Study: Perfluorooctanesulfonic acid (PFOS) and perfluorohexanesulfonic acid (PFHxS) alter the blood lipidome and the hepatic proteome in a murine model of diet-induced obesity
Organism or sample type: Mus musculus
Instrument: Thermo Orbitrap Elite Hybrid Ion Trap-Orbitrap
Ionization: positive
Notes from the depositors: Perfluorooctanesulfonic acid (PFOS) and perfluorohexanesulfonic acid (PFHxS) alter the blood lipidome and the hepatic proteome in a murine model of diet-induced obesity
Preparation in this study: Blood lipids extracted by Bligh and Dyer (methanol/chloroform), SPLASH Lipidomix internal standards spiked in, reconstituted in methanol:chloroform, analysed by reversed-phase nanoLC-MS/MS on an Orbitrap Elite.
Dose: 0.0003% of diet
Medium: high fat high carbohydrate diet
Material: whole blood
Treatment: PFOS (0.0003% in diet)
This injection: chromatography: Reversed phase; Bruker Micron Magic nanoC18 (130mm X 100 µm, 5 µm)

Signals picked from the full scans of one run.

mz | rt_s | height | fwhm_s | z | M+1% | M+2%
352.340 | 2269 | 4.3e4 | 99 | 1 | 14 | -
394.162 | 2289 | 2.7e4 | 15 | 1 | 15 | 7
485.113 | 2297 | 1.2e6 | 138 | 1 | 43 | 27
758.568 | 2297 | 5.0e4 | 219 | 1 | 46 | -
760.584 | 2297 | 3.1e4 | 214 | 1 | 47 | -
782.567 | 2297 | 2.9e4 | 247 | 1 | 51 | -
413.074 | 2297 | 2.9e4 | 12 | 1 | 18 | -
463.130 | 2297 | 2.8e4 | 73 | - | - | -
788.615 | 2297 | 1.6e4 | 245 | 1 | 48 | -
487.093 | 2312 | 1.7e5 | 16 | 1 | 27 | 14
475.003 | 2322 | 7.3e4 | 268 | - | - | -
490.055 | 2326 | 4.1e4 | 211 | - | - | -
402.964 | 2328 | 3.1e4 | 265 | - | - | -
577.133 | 2351 | 3.6e4 | 10 | 1 | 30 | -
418.995 | 2351 | 2.1e4 | 208 | 1 | 24 | -
402.982 | 2356 | 2.5e4 | 297 | - | - | -
537.339 | 2363 | 1.5e4 | 13 | 1 | 28 | -
493.313 | 2366 | 2.0e4 | 11 | 1 | 18 | -
419.240 | 2366 | 1.4e4 | 11 | 1 | 20 | -
405.222 | 2366 | 1.4e4 | 17 | 1 | 23 | -
405.262 | 2369 | 2.5e4 | 10 | 1 | 20 | -
449.287 | 2369 | 1.4e4 | 14 | 1 | 21 | -
411.094 | 2370 | 1.5e6 | 13 | 1 | 37 | 20
389.112 | 2370 | 4.4e4 | 10 | 1 | 16 | 12
361.234 | 2370 | 2.6e4 | 13 | 1 | 17 | -
383.204 | 2376 | 1.5e4 | 11 | - | - | -
469.081 | 2381 | 9.1e4 | 35 | 1 | 21 | 12
359.028 | 2388 | 1.3e5 | 274 | - | - | -
544.339 | 2397 | 1.6e4 | 51 | 1 | 28 | -
352.340 | 2402 | 5.9e4 | 91 | 1 | 11 | 2
561.110 | 2409 | 9.1e4 | 18 | 1 | 31 | 18
561.110 | 2427 | 8.4e4 | 10 | - | - | -
383.141 | 2458 | 1.4e4 | 8 | 1 | 23 | -
355.070 | 2495 | 7.5e6 | 259 | - | - | -
432.086 | 2495 | 1.7e5 | 178 | - | - | -
446.121 | 2495 | 1.6e5 | 20 | - | - | -
633.149 | 2495 | 1.4e5 | 23 | 1 | 44 | 25
447.117 | 2495 | 7.6e4 | 23 | 1 | 19 | 6
593.156 | 2495 | 4.0e4 | 35 | 1 | 44 | 29
577.125 | 2495 | 4.0e4 | 51 | 1 | 40 | 31
628.194 | 2495 | 3.3e4 | 31 | 1 | 41 | 26
637.304 | 2505 | 2.1e4 | 8 | 1 | 37 | 8
1037.269 | 2514 | 5.9e4 | 182 | - | - | -
1039.268 | 2514 | 5.1e4 | 185 | 1 | 62 | 32
815.213 | 2514 | 5.0e4 | 87 | 1 | 72 | 51
468.145 | 2514 | 1.9e4 | 16 | 1 | 28 | 6
469.313 | 2518 | 1.7e4 | 11 | - | - | -
489.055 | 2548 | 1.6e5 | 50 | - | - | -
352.340 | 2548 | 1.2e5 | 48 | 1 | 13 | -
1038.270 | 2548 | 5.4e4 | 132 | - | - | -
373.081 | 2548 | 2.8e4 | 437 | - | - | -
491.052 | 2548 | 2.8e4 | 50 | - | - | -
537.534 | 2548 | 2.6e4 | 28 | 1 | 31 | -
418.996 | 2548 | 2.0e4 | 48 | 1 | 28 | 17
356.070 | 2556 | 2.7e6 | 377 | - | - | -
373.099 | 2556 | 3.1e5 | 24 | - | - | -
559.131 | 2556 | 3.0e5 | 24 | 1 | 40 | 21
519.138 | 2556 | 7.5e4 | 21 | 1 | 29 | 17
374.097 | 2556 | 3.8e4 | 21 | 1 | 8 | -
357.068 | 2557 | 1.8e6 | 349 | 1 | 21 | 4
352.340 | 2570 | 1.8e5 | 26 | 1 | 13 | 1
417.035 | 2575 | 1.3e5 | 107 | 1 | 16 | -
475.003 | 2575 | 8.3e4 | 98 | - | - | -
537.535 | 2575 | 6.5e4 | 22 | 1 | 26 | 5
549.021 | 2575 | 2.3e4 | 100 | - | - | -
543.099 | 2579 | 3.7e4 | 23 | 1 | 32 | 20
469.081 | 2593 | 1.5e4 | 54 | 1 | 29 | 15
709.147 | 2595 | 2.2e4 | 38 | 1 | 55 | 44
521.117 | 2613 | 3.8e4 | 24 | 1 | 28 | 21
633.149 | 2642 | 3.8e5 | 92 | 1 | 52 | 26
577.125 | 2642 | 5.5e4 | 98 | 1 | 42 | 27
593.156 | 2642 | 4.0e4 | 68 | 1 | 42 | 29
628.193 | 2642 | 2.6e4 | 67 | 1 | 50 | 28
504.108 | 2648 | 1.3e5 | 57 | - | - | -
373.103 | 2671 | 1.5e4 | 106 | - | - | -
445.120 | 2675 | 9.2e5 | 50 | 1 | 42 | 22
415.037 | 2697 | 7.2e5 | 37 | 1 | 36 | -
359.028 | 2697 | 3.9e5 | 50 | 1 | 20 | 16
352.340 | 2697 | 2.2e5 | 29 | 1 | 13 | 1
400.985 | 2697 | 2.1e5 | 147 | 1 | 23 | -
475.003 | 2697 | 1.2e5 | 33 | 1 | 25 | 16
418.996 | 2697 | 4.2e4 | 33 | 1 | 26 | 17
402.964 | 2697 | 3.4e4 | 36 | 1 | 23 | 18
504.108 | 2702 | 3.8e5 | 74 | - | - | -
489.055 | 2702 | 3.1e5 | 44 | 1 | 30 | 17
963.250 | 2702 | 2.8e5 | 142 | - | - | -
667.175 | 2702 | 2.8e5 | 103 | 1 | 50 | 31
505.105 | 2702 | 2.2e5 | 70 | - | - | -
651.144 | 2702 | 2.0e5 | 33 | 1 | 47 | 30
684.202 | 2702 | 1.9e5 | 70 | 1 | 49 | 30
433.082 | 2702 | 9.8e4 | 108 | - | - | -
563.073 | 2702 | 9.4e4 | 29 | 1 | 39 | 22
1111.287 | 2702 | 5.1e4 | 74 | 1 | 109 | 98
1037.268 | 2702 | 5.1e4 | 71 | 1 | 102 | 88
1185.305 | 2702 | 4.5e4 | 74 | 1 | 109 | -
537.534 | 2702 | 4.1e4 | 25 | 1 | 36 | 5
1188.304 | 2702 | 3.3e4 | 79 | 1 | 65 | 32
549.021 | 2702 | 3.3e4 | 35 | 1 | 37 | 24
637.091 | 2702 | 2.6e4 | 25 | 1 | 56 | 38
947.218 | 2702 | 2.6e4 | 20 | 1 | 79 | 70
